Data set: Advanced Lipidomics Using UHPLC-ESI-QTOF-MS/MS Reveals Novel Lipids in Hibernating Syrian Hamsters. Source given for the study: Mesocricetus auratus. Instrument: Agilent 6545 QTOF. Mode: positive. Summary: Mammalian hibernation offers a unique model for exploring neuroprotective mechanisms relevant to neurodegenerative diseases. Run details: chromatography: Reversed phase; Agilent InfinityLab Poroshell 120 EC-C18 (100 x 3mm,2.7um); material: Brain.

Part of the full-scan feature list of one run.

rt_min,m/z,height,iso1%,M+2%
11.86,646.613,8.3e3,36,-
11.86,778.572,4.1e3,44,-
11.86,665.628,3.7e3,-,-
11.86,638.609,2.7e3,56,-
11.88,774.638,3.9e4,37,11
11.88,930.661,4.6e3,53,-
11.88,640.588,4.2e3,40,32
11.91,662.572,2.8e4,43,-
11.91,667.527,1.5e4,-,-
11.91,612.556,1.3e4,34,-
11.91,874.267,1.0e4,-,-
11.91,577.519,7.3e3,36,-
11.91,832.240,5.5e3,-,-
11.91,532.439,4.5e3,-,-
11.91,876.266,4.1e3,-,-
11.91,581.562,3.3e3,-,-
11.91,515.413,2.9e3,42,-
11.93,868.738,3.0e5,57,-
11.93,832.667,2.9e5,53,-
11.93,810.684,2.8e5,52,12
11.93,652.637,1.1e5,38,7
11.93,792.672,3.8e4,48,13
11.93,678.651,2.2e4,40,8
11.93,594.582,1.7e4,44,11
11.93,806.649,1.6e4,43,-
11.93,871.743,6.8e3,-,-
11.93,620.598,3.7e3,47,-
11.93,638.572,3.0e3,-,-
11.93,766.656,2.3e3,72,-
11.95,813.687,2.1e5,45,10
11.95,835.669,3.1e4,-,-
11.95,842.720,1.5e4,49,-
11.95,787.669,1.4e4,44,21
11.98,802.678,9.4e4,61,-
11.98,824.660,9.3e4,44,-
11.98,816.650,9.0e4,42,10
11.98,850.674,6.1e4,-,-
11.98,828.694,5.9e4,61,16
11.98,874.702,3.1e4,49,13
11.98,704.667,2.9e4,46,11
11.98,860.731,2.6e4,-,-
11.98,790.633,1.8e4,44,-
11.98,886.746,1.7e4,56,-
11.98,668.619,6.5e3,46,-
11.98,838.631,5.5e3,54,102
11.98,640.622,4.6e3,-,-
11.98,666.638,3.6e3,-,-
11.98,866.651,3.4e3,-,-
12.00,837.664,3.3e4,-,-
12.00,796.667,2.4e4,50,14
12.00,842.664,1.4e4,50,13
12.00,840.693,6.5e3,-,-
12.00,793.617,6.3e3,-,-
12.00,900.717,4.6e3,53,20
12.00,822.682,4.5e3,-,-
12.00,898.745,3.6e3,74,-
12.00,762.645,3.4e3,-,-
12.02,721.508,9.7e4,43,9
12.02,870.751,5.4e4,-,-
12.02,872.750,7.9e3,-,-
12.05,834.681,7.0e4,-,-
12.05,663.454,2.7e4,40,10
12.05,808.664,1.2e4,50,-
12.05,113.107,7.0e3,-,-
12.05,764.574,2.3e3,-,-
12.07,815.700,3.4e4,66,-
12.07,692.666,8.7e3,51,-
12.07,837.683,8.2e3,-,-
12.07,820.663,5.4e3,47,-
12.07,666.647,3.6e3,-,-
12.07,667.646,2.6e3,-,-
12.09,127.123,4.3e3,10,-
12.10,838.677,2.1e4,47,13
12.10,651.651,5.9e3,48,-
12.10,573.466,1.2e4,37,12
12.10,876.690,7.5e3,52,18
12.10,874.745,3.4e3,58,19
12.10,696.650,3.3e3,48,-
12.10,854.707,2.8e3,51,-
12.12,850.676,1.5e5,48,11
12.12,758.607,4.8e4,40,10
12.12,828.694,4.7e4,45,13
12.12,886.746,3.7e4,48,-
12.12,810.683,3.5e4,50,-
12.12,780.588,1.2e4,46,12
12.12,866.648,9.0e3,49,20
12.12,802.569,4.8e3,41,21
12.13,784.622,7.2e3,49,-
12.15,554.551,2.8e4,35,7
12.15,619.525,2.8e3,-,-
12.15,800.654,2.7e3,-,-
12.18,647.459,2.7e4,44,-
12.18,645.543,1.3e4,37,10
12.18,640.588,6.8e3,43,11
12.18,661.516,4.3e3,46,15
12.18,605.549,2.8e3,-,-
12.18,860.698,2.3e3,-,-
12.20,834.680,2.6e4,45,11
12.20,812.696,1.3e4,50,17
12.20,1021.304,9.2e3,97,95
12.20,870.750,5.7e3,44,16
12.20,980.277,2.5e3,91,99
12.21,706.684,2.4e5,45,10
12.21,648.629,3.8e4,35,8
12.21,670.611,2.6e4,40,10
12.21,630.618,1.5e4,46,13
12.21,680.666,9.7e3,-,-
12.21,609.593,3.8e3,48,-
12.21,686.584,3.6e3,40,19
12.22,802.667,4.5e3,59,-
12.25,852.691,2.8e4,47,12
12.25,830.708,1.5e4,59,19
12.25,816.703,3.5e3,47,-
12.25,795.633,3.2e3,55,-
12.25,864.690,3.0e3,51,19
12.25,821.647,2.3e3,66,-
12.26,1088.835,4.9e3,58,24
12.26,878.816,3.0e3,60,21
12.29,815.705,5.1e3,-,-
12.29,836.695,1.3e4,51,15
12.29,872.765,3.3e3,54,17
12.30,814.713,5.9e3,-,-
12.30,870.694,3.0e3,64,22
12.30,844.679,7.3e3,53,18
12.30,628.374,3.5e3,46,-
12.31,708.698,7.6e3,50,13
12.31,650.644,2.6e3,-,-
12.33,1095.323,6.7e3,103,104
12.33,1055.297,2.4e3,84,66
12.34,720.697,3.1e3,55,18
12.36,694.682,2.5e3,61,22
12.37,786.637,3.7e3,-,-
12.45,673.573,2.7e3,46,14
12.46,1169.342,5.9e3,117,108
12.47,906.848,4.1e3,53,25
12.50,582.582,9.7e3,37,11
12.51,708.697,4.0e3,54,15
12.51,637.624,2.6e3,-,-
12.55,773.644,7.7e3,55,16
12.55,103.131,2.3e3,-,-
12.57,141.139,4.2e3,11,-
12.58,1243.361,5.2e3,121,-
12.61,757.650,9.7e4,43,11
12.61,699.596,1.1e4,41,14
12.61,721.578,3.5e3,48,16
12.71,1317.379,4.4e3,118,-
12.78,853.682,1.2e4,61,22
12.85,1391.397,3.0e3,135,-
12.90,883.734,2.3e3,-,-
13.03,142.123,3.4e3,-,-
13.25,911.766,2.8e3,65,-
13.28,863.694,7.0e3,59,21
13.29,921.750,1.7e5,64,18
13.29,880.721,1.9e4,60,17
13.29,901.650,3.1e3,63,29
13.29,885.676,6.2e3,65,20
13.48,939.801,2.4e3,-,-
13.58,768.707,2.4e3,51,15
13.58,809.733,4.9e3,56,15
13.64,835.750,3.4e3,-,-
13.68,861.765,3.5e3,62,-
13.75,130.159,3.8e3,-,-
13.79,823.750,4.8e3,50,20
13.82,125.107,1.1e4,-,-
13.87,849.765,3.0e3,56,-
13.88,875.781,2.5e3,75,-
13.90,989.806,3.0e3,76,28
14.04,796.738,4.1e3,56,14
14.05,837.766,1.0e4,48,17
14.07,941.828,2.8e3,58,25
14.09,863.781,4.6e3,54,-
14.10,889.796,3.6e3,64,22
14.14,304.300,4.2e3,-,-
14.21,156.138,3.0e3,-,-
14.30,851.781,6.8e3,58,20
14.31,810.754,3.0e3,52,-
14.56,943.844,5.7e3,66,24
14.56,917.828,4.6e3,-,-
14.57,891.812,4.0e3,56,22
14.59,918.831,3.1e3,29,-
14.60,865.797,1.3e4,57,17
14.60,824.770,4.6e3,56,18
14.91,879.812,2.8e3,64,22
15.22,116.144,2.4e3,-,-
15.26,893.828,5.7e3,60,21
15.36,402.358,3.0e3,-,-
15.74,139.123,5.8e3,-,-
16.03,921.859,5.9e3,63,22
16.04,138.128,2.8e3,-,-
16.04,880.832,2.6e3,51,20
16.33,104.992,2.4e3,-,-
16.59,110.096,3.5e3,-,-
16.62,111.092,8.4e3,-,-
16.93,170.154,5.4e3,-,-
16.96,949.891,7.0e3,60,21
16.96,908.863,2.4e3,69,28
17.89,213.009,3.2e3,-,-
17.95,241.003,4.9e3,-,-
17.97,268.999,3.2e3,12,-
17.98,102.128,2.9e4,-,-
